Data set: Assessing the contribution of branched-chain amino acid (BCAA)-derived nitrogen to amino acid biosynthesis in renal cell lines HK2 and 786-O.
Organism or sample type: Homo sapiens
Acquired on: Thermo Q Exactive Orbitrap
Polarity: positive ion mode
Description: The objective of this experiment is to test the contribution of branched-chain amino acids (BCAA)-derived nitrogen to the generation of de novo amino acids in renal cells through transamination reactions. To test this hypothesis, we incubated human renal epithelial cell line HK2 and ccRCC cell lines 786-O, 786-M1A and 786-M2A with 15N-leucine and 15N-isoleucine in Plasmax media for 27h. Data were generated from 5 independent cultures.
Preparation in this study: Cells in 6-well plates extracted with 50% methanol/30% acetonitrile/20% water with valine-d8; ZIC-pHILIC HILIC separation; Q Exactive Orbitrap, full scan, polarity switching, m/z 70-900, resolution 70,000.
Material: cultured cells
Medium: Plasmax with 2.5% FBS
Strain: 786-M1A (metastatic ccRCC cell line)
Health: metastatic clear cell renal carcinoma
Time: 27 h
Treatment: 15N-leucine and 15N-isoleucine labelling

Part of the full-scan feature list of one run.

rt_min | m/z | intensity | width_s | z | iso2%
14.22 | 195.122 | 2.4e5 | 209 | - | -
14.22 | 155.117 | 1.2e5 | 191 | - | -
14.22 | 148.096 | 1.0e5 | 161 | - | -
14.22 | 128.143 | 8.9e4 | 56 | - | -
14.22 | 88.050 | 8.6e4 | 177 | - | -
14.24 | 243.157 | 2.5e5 | 15 | - | -
14.24 | 247.226 | 1.1e5 | 191 | - | -
14.26 | 707.363 | 1.3e5 | 45 | - | -
14.26 | 300.201 | 1.3e5 | 195 | - | -
14.26 | 715.470 | 1.0e5 | 19 | - | -
14.26 | 155.079 | 9.3e4 | 16 | - | -
14.26 | 413.265 | 9.1e4 | 80 | - | -
14.29 | 137.059 | 8.1e5 | 9 | - | -
14.29 | 98.984 | 7.8e5 | 10 | - | -
14.29 | 115.086 | 7.4e5 | 17 | - | -
14.29 | 617.821 | 1.1e5 | 18 | - | -
14.29 | 354.284 | 9.3e4 | 58 | - | -
14.31 | 255.097 | 4.4e5 | 22 | - | -
14.31 | 212.105 | 1.5e5 | 13 | - | -
14.31 | 237.196 | 1.3e5 | 201 | - | -
14.33 | 134.094 | 3.2e5 | 18 | - | -
14.33 | 570.456 | 9.8e4 | 36 | - | -
14.35 | 98.984 | 8.0e5 | 8 | - | -
14.35 | 483.991 | 3.3e5 | 38 | - | -
14.35 | 117.067 | 1.6e5 | 10 | - | -
14.35 | 233.149 | 1.0e5 | 197 | - | -
14.35 | 213.159 | 9.8e4 | 69 | - | -
14.35 | 306.870 | 9.6e4 | 71 | - | -
14.37 | 319.898 | 1.1e5 | 70 | - | -
14.42 | 139.050 | 1.6e5 | 12 | - | -
14.46 | 240.170 | 1.1e5 | 167 | - | -
14.46 | 193.133 | 1.1e5 | 188 | - | -
14.46 | 619.445 | 8.9e4 | 7 | - | -
14.46 | 204.922 | 8.4e4 | 61 | - | -
14.48 | 189.134 | 1.7e5 | 14 | - | -
14.48 | 139.050 | 1.6e5 | 8 | - | -
14.48 | 716.470 | 9.7e4 | 16 | - | -
14.52 | 89.059 | 1.9e5 | 205 | - | -
14.52 | 111.044 | 1.0e5 | 196 | - | -
14.55 | 212.104 | 1.5e5 | 14 | - | -
14.55 | 132.102 | 1.2e5 | 147 | - | -
14.55 | 131.118 | 9.9e4 | 161 | - | -
14.57 | 175.144 | 2.5e5 | 17 | - | -
14.57 | 238.897 | 1.5e5 | 170 | - | -
14.57 | 215.094 | 1.1e5 | 200 | - | -
14.57 | 341.879 | 8.2e4 | 66 | - | -
14.59 | 132.076 | 8.3e5 | 5 | - | -
14.59 | 162.112 | 2.8e5 | 7 | - | -
14.59 | 258.109 | 1.4e5 | 27 | - | -
14.61 | 137.059 | 6.2e5 | 14 | - | -
14.61 | 112.050 | 5.1e5 | 14 | - | -
14.61 | 125.107 | 1.7e5 | 192 | - | -
14.61 | 128.107 | 1.2e5 | 202 | - | -
14.61 | 157.097 | 1.1e5 | 62 | - | -
14.61 | 114.055 | 9.7e4 | 95 | - | -
14.61 | 158.117 | 9.2e4 | 18 | - | -
14.61 | 139.111 | 8.9e4 | 13 | - | -
14.66 | 212.084 | 1.7e5 | 195 | - | -
14.66 | 555.145 | 1.3e5 | 9 | - | -
14.68 | 344.058 | 6.2e5 | 10 | - | -
14.68 | 323.072 | 5.3e5 | 10 | 1 | -
14.68 | 304.065 | 2.4e5 | 12 | - | -
14.68 | 81.045 | 1.1e5 | 200 | - | -
14.68 | 92.070 | 8.3e4 | 120 | - | -
14.70 | 142.086 | 9.7e4 | 197 | - | -
14.72 | 98.984 | 8.2e5 | 13 | - | -
14.72 | 275.103 | 1.1e5 | 58 | - | -
14.72 | 134.081 | 1.1e5 | 190 | - | -
14.72 | 380.336 | 1.1e5 | 97 | - | -
14.74 | 283.164 | 1.6e5 | 190 | - | -
14.74 | 424.362 | 1.0e5 | 173 | - | -
14.76 | 212.127 | 1.1e5 | 123 | - | -
14.76 | 617.821 | 9.4e4 | 28 | - | -
14.76 | 188.957 | 8.3e4 | 39 | - | -
14.78 | 216.631 | 2.2e5 | 15 | - | -
14.78 | 716.138 | 1.4e5 | 13 | - | -
14.78 | 167.106 | 1.2e5 | 201 | - | -
14.78 | 198.185 | 1.1e5 | 163 | - | -
14.78 | 257.148 | 1.1e5 | 190 | - | -
14.78 | 247.178 | 1.1e5 | 8 | - | -
14.80 | 252.159 | 8.7e4 | 80 | - | -
14.83 | 275.207 | 1.5e5 | 17 | - | -
14.83 | 145.097 | 9.3e4 | 57 | - | -
14.87 | 188.175 | 3.5e5 | 53 | - | -
14.87 | 621.567 | 1.1e5 | 21 | - | -
14.93 | 139.050 | 1.6e5 | 15 | - | -
14.93 | 109.101 | 1.3e5 | 205 | - | -
14.93 | 622.190 | 1.2e5 | 24 | - | -
14.96 | 261.159 | 9.6e4 | 197 | - | -
15.00 | 202.180 | 2.4e5 | 209 | - | -
15.00 | 428.035 | 1.6e5 | 12 | - | -
15.00 | 280.164 | 1.4e5 | 109 | - | -
15.00 | 400.243 | 1.3e5 | 197 | - | -
15.00 | 487.212 | 9.9e4 | 15 | - | -
15.02 | 212.105 | 1.8e5 | 26 | - | -
15.02 | 621.192 | 9.6e4 | 12 | - | -
15.02 | 338.266 | 8.2e4 | 61 | - | -
15.04 | 173.092 | 9.9e4 | 184 | - | -
15.04 | 327.027 | 8.6e4 | 84 | - | -
15.06 | 155.046 | 1.6e5 | 205 | - | -
15.06 | 139.050 | 1.5e5 | 8 | - | -
15.06 | 212.086 | 1.3e5 | 27 | - | -
15.11 | 239.932 | 1.6e5 | 133 | - | -
15.15 | 621.316 | 1.4e5 | 35 | - | -
15.15 | 619.319 | 1.3e5 | 9 | - | -
15.15 | 622.066 | 1.1e5 | 18 | - | -
15.17 | 711.359 | 1.3e5 | 8 | - | -
15.17 | 275.257 | 1.2e5 | 200 | - | -
15.17 | 232.040 | 8.3e4 | 70 | - | -
15.17 | 197.153 | 8.3e4 | 158 | - | -
15.19 | 523.997 | 2.1e5 | 51 | - | -
15.19 | 706.365 | 8.1e4 | 24 | - | -
15.21 | 169.094 | 2.5e5 | 17 | - | -
15.21 | 156.102 | 1.1e5 | 191 | - | -
15.23 | 358.200 | 3.1e5 | 13 | - | -
15.23 | 256.165 | 2.2e5 | 200 | - | -
15.23 | 707.507 | 1.0e5 | 17 | - | -
15.26 | 711.215 | 9.6e4 | 22 | - | -
15.28 | 174.992 | 2.7e5 | 210 | - | -
15.28 | 129.102 | 2.2e5 | 18 | - | -
15.28 | 84.081 | 2.1e5 | 18 | - | -
15.28 | 715.970 | 1.0e5 | 17 | 3 | -
15.28 | 621.942 | 8.8e4 | 15 | - | -
15.30 | 190.049 | 1.7e5 | 200 | - | -
15.30 | 707.364 | 1.3e5 | 9 | - | -
15.30 | 228.268 | 8.8e4 | 9 | - | -
15.32 | 143.010 | 9.5e4 | 137 | - | -
15.34 | 115.075 | 1.3e5 | 97 | - | -
15.34 | 170.140 | 9.6e4 | 167 | - | -
15.36 | 88.075 | 1.0e6 | 222 | - | -
15.36 | 180.044 | 8.2e5 | 273 | - | -
15.36 | 128.070 | 3.4e5 | 23 | - | -
15.36 | 203.223 | 3.2e5 | 200 | - | -
15.36 | 180.101 | 1.1e5 | 147 | - | -
15.38 | 139.050 | 1.5e5 | 17 | - | -
15.41 | 306.180 | 9.5e4 | 207 | - | -
15.41 | 143.081 | 8.4e4 | 197 | - | -
15.43 | 130.142 | 9.3e4 | 188 | - | -
15.45 | 123.040 | 7.9e5 | 250 | - | -
15.45 | 617.821 | 1.0e5 | 13 | - | -
15.47 | 621.193 | 8.5e4 | 14 | - | -
15.49 | 707.505 | 9.8e4 | 8 | - | -
15.49 | 706.222 | 9.6e4 | 15 | - | -
15.49 | 622.438 | 8.6e4 | 16 | - | -
15.49 | 261.242 | 8.2e4 | 173 | - | -
15.53 | 251.175 | 1.8e5 | 197 | - | -
15.53 | 716.220 | 1.5e5 | 14 | - | -
15.53 | 212.086 | 1.4e5 | 25 | - | -
15.56 | 618.445 | 1.4e5 | 30 | - | -
15.56 | 165.067 | 1.1e5 | 105 | - | -
15.56 | 621.442 | 9.9e4 | 20 | - | -
15.56 | 706.080 | 8.8e4 | 12 | - | -
15.58 | 618.695 | 2.2e5 | 8 | - | -
15.58 | 212.105 | 1.4e5 | 30 | - | -
15.62 | 154.122 | 8.3e4 | 190 | - | -
15.64 | 98.984 | 8.3e5 | 8 | - | -
15.64 | 176.116 | 1.5e5 | 14 | - | -
15.66 | 617.947 | 1.1e5 | 12 | - | -
15.66 | 218.110 | 1.1e5 | 197 | - | -
15.66 | 289.227 | 9.4e4 | 128 | - | -
15.69 | 252.163 | 3.1e5 | 11 | - | -
15.69 | 139.050 | 1.4e5 | 16 | - | -
15.69 | 619.193 | 1.0e5 | 35 | - | -
15.69 | 706.936 | 1.0e5 | 9 | - | -
15.71 | 215.023 | 9.7e4 | 201 | - | -
15.75 | 711.216 | 1.4e5 | 10 | - | -
15.75 | 150.037 | 8.1e4 | 170 | - | -
15.77 | 622.065 | 1.0e5 | 29 | - | -
15.82 | 189.134 | 6.8e5 | 17 | - | -
15.82 | 710.359 | 1.8e5 | 7 | - | -
15.82 | 617.820 | 1.0e5 | 7 | - | -
15.84 | 132.076 | 5.3e5 | 5 | - | -
15.84 | 326.987 | 8.3e4 | 123 | - | -
15.86 | 88.075 | 1.0e6 | 102 | 1 | -
15.86 | 388.253 | 8.7e4 | 173 | - | -
15.88 | 619.069 | 1.4e5 | 16 | - | -
15.88 | 329.025 | 9.0e4 | 171 | - | -
15.91 | 98.984 | 8.8e5 | 14 | - | -
15.93 | 132.076 | 6.1e5 | 5 | - | -
15.93 | 221.138 | 9.6e4 | 199 | - | -
15.93 | 260.185 | 8.9e4 | 187 | - | -
15.99 | 260.879 | 1.8e5 | 160 | - | -
15.99 | 181.028 | 1.2e5 | 166 | - | -
16.01 | 706.794 | 1.1e5 | 12 | - | -
16.01 | 220.177 | 9.6e4 | 188 | - | -
16.06 | 219.189 | 1.9e5 | 58 | - | -
16.08 | 617.946 | 9.6e4 | 19 | - | -
16.10 | 619.069 | 1.5e5 | 58 | - | -
16.12 | 212.103 | 1.5e5 | 55 | - | -
16.14 | 710.503 | 1.1e5 | 53 | - | -
16.16 | 201.159 | 8.5e4 | 184 | - | -
16.18 | 153.091 | 9.6e4 | 191 | - | -
16.21 | 164.066 | 8.0e5 | 204 | - | -
16.21 | 164.136 | 1.9e5 | 371 | - | -
16.21 | 348.028 | 1.6e5 | 191 | - | -
16.21 | 139.050 | 1.5e5 | 78 | - | -
16.21 | 205.086 | 9.0e4 | 175 | - | -
16.21 | 621.316 | 8.5e4 | 12 | - | -
16.23 | 236.112 | 4.0e5 | 238 | - | -
16.23 | 706.935 | 1.1e5 | 39 | - | -
16.23 | 170.096 | 1.0e5 | 201 | - | -
16.23 | 169.085 | 8.8e4 | 200 | - | -
16.23 | 618.320 | 8.6e4 | 14 | - | -
16.25 | 276.195 | 9.3e5 | 394 | - | -
16.25 | 166.064 | 1.4e5 | 202 | - | -
16.25 | 618.444 | 1.1e5 | 26 | - | -
16.25 | 710.360 | 9.7e4 | 13 | - | -
16.29 | 136.075 | 9.9e5 | 419 | - | -
16.29 | 124.041 | 1.2e5 | 143 | - | -
16.29 | 711.216 | 1.1e5 | 18 | - | -
16.29 | 174.112 | 9.2e4 | 188 | - | -
16.31 | 98.984 | 8.9e5 | 41 | - | -
16.31 | 147.162 | 4.1e5 | 205 | - | -
16.31 | 155.106 | 1.2e5 | 201 | - | -
16.33 | 149.023 | 7.7e5 | 405 | - | -
16.33 | 279.158 | 5.6e5 | 399 | - | -
16.35 | 710.930 | 1.2e5 | 10 | - | -
16.35 | 617.821 | 1.1e5 | 22 | - | -
16.35 | 709.790 | 9.1e4 | 31 | - | -
16.38 | 88.112 | 4.0e5 | 401 | - | -
16.38 | 284.196 | 1.2e5 | 121 | - | -
16.40 | 160.180 | 2.8e5 | 201 | - | -
16.40 | 90.104 | 2.5e5 | 111 | - | -
16.40 | 141.051 | 2.2e5 | 190 | - | -
16.40 | 170.117 | 1.8e5 | 200 | - | -
16.40 | 85.051 | 1.4e5 | 199 | - | -
16.40 | 215.164 | 1.1e5 | 202 | - | -
16.40 | 210.169 | 1.1e5 | 201 | - | -
16.40 | 146.081 | 1.0e5 | 188 | - | -
16.40 | 150.026 | 8.9e4 | 186 | - | -
16.40 | 622.065 | 8.6e4 | 13 | - | -
16.48 | 241.154 | 9.3e5 | 405 | - | -
16.48 | 332.998 | 3.9e5 | 395 | - | -
16.48 | 710.075 | 1.4e5 | 4 | - | -
16.48 | 172.133 | 1.4e5 | 335 | - | -
16.48 | 710.360 | 9.3e4 | 42 | - | -
16.51 | 157.028 | 2.3e5 | 196 | - | -
16.53 | 212.105 | 1.6e5 | 68 | - | -
16.53 | 199.179 | 9.4e4 | 202 | - | -
16.55 | 710.931 | 1.9e5 | 6 | - | -
16.55 | 462.145 | 1.5e5 | 201 | 1 | -
16.55 | 166.046 | 1.4e5 | 117 | - | -
16.55 | 212.086 | 1.4e5 | 73 | - | -
16.55 | 237.911 | 1.1e5 | 160 | - | -
16.55 | 711.073 | 9.7e4 | 23 | - | -
16.57 | 252.996 | 7.9e5 | 400 | - | -
16.57 | 112.120 | 2.2e5 | 200 | - | -
16.57 | 254.173 | 8.8e4 | 129 | - | -
16.57 | 244.154 | 8.5e4 | 101 | - | -
16.59 | 618.072 | 1.0e5 | 14 | - | -
16.59 | 252.003 | 9.5e4 | 76 | - | -
16.61 | 112.112 | 3.6e5 | 427 | - | -
16.61 | 227.102 | 1.4e5 | 174 | - | -
16.61 | 622.189 | 8.4e4 | 5 | - | -
16.63 | 166.049 | 8.5e4 | 97 | - | -
16.66 | 619.194 | 1.6e5 | 24 | - | -
16.68 | 179.127 | 8.4e4 | 147 | - | -
16.70 | 180.159 | 3.2e5 | 220 | - | -
16.70 | 125.038 | 1.2e5 | 184 | - | -
16.72 | 98.984 | 9.6e5 | 10 | - | -
16.72 | 217.107 | 8.5e5 | 403 | - | -
16.72 | 136.112 | 5.3e5 | 404 | 1 | -
16.72 | 346.031 | 4.6e5 | 202 | 1 | -
16.72 | 177.054 | 3.3e5 | 202 | - | -
16.72 | 234.133 | 3.2e5 | 208 | - | -
16.72 | 253.179 | 2.6e5 | 395 | - | -
16.72 | 103.955 | 2.6e5 | 210 | - | -
16.72 | 131.106 | 1.2e5 | 197 | - | -
16.72 | 130.966 | 1.1e5 | 63 | - | -
16.72 | 158.096 | 1.1e5 | 201 | - | -
16.72 | 154.086 | 1.0e5 | 192 | - | -
16.72 | 617.822 | 8.9e4 | 10 | - | -
16.72 | 328.984 | 8.8e4 | 191 | - | -
16.72 | 246.133 | 8.6e4 | 154 | - | -
16.74 | 121.966 | 1.2e5 | 110 | - | -
16.74 | 188.091 | 8.5e4 | 200 | - | -
16.76 | 116.002 | 1.0e5 | 130 | - | -
16.79 | 212.126 | 1.2e5 | 17 | - | -
16.79 | 223.050 | 1.0e5 | 151 | - | -
16.81 | 617.946 | 1.7e5 | 19 | - | -
16.81 | 127.111 | 9.7e4 | 191 | - | -
16.83 | 710.503 | 1.8e5 | 12 | - | -
16.85 | 709.932 | 1.7e5 | 8 | - | -
16.85 | 141.091 | 1.5e5 | 317 | - | -
16.85 | 707.222 | 1.4e5 | 5 | - | -
16.85 | 622.067 | 8.7e4 | 8 | - | -
16.91 | 332.279 | 1.6e5 | 93 | - | -
16.91 | 374.062 | 1.5e5 | 125 | - | -
16.91 | 254.994 | 1.5e5 | 198 | - | -
16.91 | 212.127 | 9.1e4 | 37 | - | -
16.93 | 98.984 | 9.2e5 | 10 | - | -
16.93 | 137.079 | 1.2e5 | 40 | - | -
16.93 | 177.112 | 1.1e5 | 148 | - | -
16.98 | 182.023 | 4.1e5 | 173 | - | -
16.98 | 159.065 | 1.7e5 | 201 | - | -
16.98 | 212.105 | 1.5e5 | 15 | - | -
16.98 | 344.227 | 1.2e5 | 205 | - | -
16.98 | 711.215 | 9.3e4 | 26 | - | -
17.00 | 212.064 | 9.5e4 | 98 | - | -
17.02 | 98.984 | 8.6e5 | 9 | - | -
17.02 | 710.076 | 1.2e5 | 17 | - | -
17.04 | 332.005 | 4.2e5 | 403 | - | -
17.04 | 223.096 | 1.9e5 | 205 | - | -
17.04 | 280.164 | 1.3e5 | 84 | - | -
17.04 | 304.229 | 8.2e4 | 42 | - | -
17.06 | 335.157 | 1.1e5 | 80 | - | -
17.08 | 372.065 | 1.7e5 | 111 | - | -
17.08 | 100.039 | 1.2e5 | 193 | - | -
17.10 | 98.981 | 8.9e4 | 196 | - | -
17.13 | 306.254 | 2.0e5 | 206 | - | -
17.13 | 212.105 | 1.4e5 | 10 | - | -
17.13 | 206.146 | 8.3e4 | 111 | - | -
17.15 | 98.984 | 8.5e5 | 17 | - | -
17.15 | 202.068 | 9.2e4 | 56 | - | -
17.17 | 143.039 | 3.8e5 | 125 | - | -
17.17 | 140.997 | 1.4e5 | 135 | - | -
17.17 | 119.039 | 1.1e5 | 71 | - | -
17.21 | 310.234 | 2.5e5 | 208 | - | -
17.23 | 250.050 | 1.0e6 | 38 | 1 | 8
17.23 | 325.177 | 1.4e5 | 39 | - | -
17.23 | 232.040 | 1.4e5 | 42 | - | -
17.23 | 176.989 | 9.7e4 | 188 | - | -
17.26 | 187.999 | 8.7e4 | 126 | - | -
17.26 | 171.137 | 8.4e4 | 183 | - | -
17.28 | 344.034 | 4.4e5 | 303 | - | -
17.28 | 316.187 | 2.0e5 | 82 | - | -
17.28 | 710.075 | 1.2e5 | 9 | - | -
17.28 | 301.140 | 1.1e5 | 13 | - | -
17.28 | 136.105 | 1.0e5 | 224 | - | -
17.28 | 109.065 | 9.9e4 | 183 | - | -
17.28 | 122.006 | 9.1e4 | 35 | - | -
17.30 | 137.984 | 5.3e5 | 15 | - | -
17.30 | 179.010 | 1.1e5 | 14 | - | -
17.32 | 136.075 | 8.2e5 | 5 | - | -
17.32 | 96.957 | 3.5e5 | 15 | - | -
17.32 | 296.051 | 2.4e5 | 9 | - | -
17.32 | 405.198 | 1.2e5 | 200 | - | -
17.34 | 136.950 | 5.8e5 | 54 | - | -
17.34 | 256.058 | 5.5e5 | 13 | - | -
17.34 | 203.955 | 5.0e5 | 15 | - | -
17.34 | 142.948 | 4.6e5 | 24 | - | -
17.34 | 152.128 | 2.8e5 | 210 | - | -
17.34 | 257.135 | 1.8e5 | 22 | - | -
17.34 | 208.001 | 1.2e5 | 9 | - | -
17.34 | 124.097 | 1.1e5 | 78 | - | -
17.34 | 177.976 | 1.1e5 | 12 | - | -
17.34 | 143.106 | 1.0e5 | 205 | - | -
17.36 | 215.125 | 7.9e5 | 50 | 1 | -
17.36 | 162.929 | 7.4e5 | 45 | - | -
17.36 | 105.042 | 4.8e5 | 6 | - | -
17.36 | 273.166 | 3.1e5 | 13 | - | -
17.36 | 140.971 | 3.1e5 | 14 | - | -
17.36 | 253.059 | 2.9e5 | 9 | - | -
17.36 | 180.964 | 2.8e5 | 15 | - | -
17.36 | 252.025 | 2.7e5 | 11 | - | -
17.36 | 152.948 | 2.4e5 | 18 | - | -
17.36 | 204.922 | 2.0e5 | 13 | - | -
17.36 | 484.894 | 1.9e5 | 19 | - | -
17.36 | 120.972 | 1.5e5 | 6 | - | -
17.36 | 352.875 | 1.3e5 | 23 | - | -
17.36 | 241.068 | 9.3e4 | 18 | - | -
17.38 | 164.930 | 6.6e5 | 29 | - | -
17.38 | 166.975 | 4.6e5 | 13 | - | -
17.38 | 186.911 | 4.5e5 | 22 | - | -
17.38 | 186.944 | 4.2e5 | 29 | - | -
17.38 | 173.078 | 2.3e5 | 13 | - | -
17.38 | 418.846 | 1.6e5 | 6 | - | -
17.38 | 378.878 | 1.4e5 | 5 | - | -
17.38 | 275.103 | 1.3e5 | 13 | - | -
17.38 | 334.864 | 1.3e5 | 20 | - | -
17.38 | 206.943 | 1.0e5 | 14 | - | -
17.40 | 308.885 | 9.7e5 | 23 | - | -
17.40 | 348.989 | 6.6e5 | 24 | - | -
17.40 | 374.856 | 6.2e5 | 22 | - | -
17.40 | 236.072 | 1.9e5 | 22 | - | -
17.40 | 286.927 | 1.5e5 | 10 | - | -
17.42 | 226.904 | 4.8e5 | 23 | - | -
17.42 | 213.146 | 2.1e5 | 16 | - | -
17.42 | 454.842 | 2.1e5 | 14 | - | -
17.42 | 229.141 | 1.8e5 | 13 | - | -
17.42 | 201.109 | 1.8e5 | 16 | - | -
17.42 | 145.980 | 1.8e5 | 16 | - | -
17.42 | 214.028 | 9.0e4 | 8 | - | -
17.45 | 157.083 | 1.1e6 | 26 | - | -
17.45 | 350.986 | 5.8e5 | 23 | - | -
17.45 | 170.950 | 5.3e5 | 20 | - | -
17.45 | 105.042 | 5.1e5 | 19 | - | -
17.45 | 242.914 | 5.0e5 | 22 | - | -
17.45 | 414.849 | 4.7e5 | 22 | - | -
17.45 | 426.868 | 4.2e5 | 11 | - | -
17.45 | 546.792 | 3.5e5 | 10 | - | -
17.45 | 128.995 | 3.2e5 | 11 | - | -
17.45 | 266.896 | 3.2e5 | 24 | - | -
17.45 | 352.983 | 2.6e5 | 13 | - | -
17.45 | 239.088 | 2.3e5 | 28 | - | -
17.45 | 348.877 | 1.9e5 | 11 | - | -
17.45 | 234.820 | 1.7e5 | 19 | - | -
17.45 | 504.849 | 9.2e4 | 9 | - | -
17.47 | 685.828 | 8.5e5 | 10 | - | -
17.47 | 623.827 | 4.9e5 | 10 | - | -
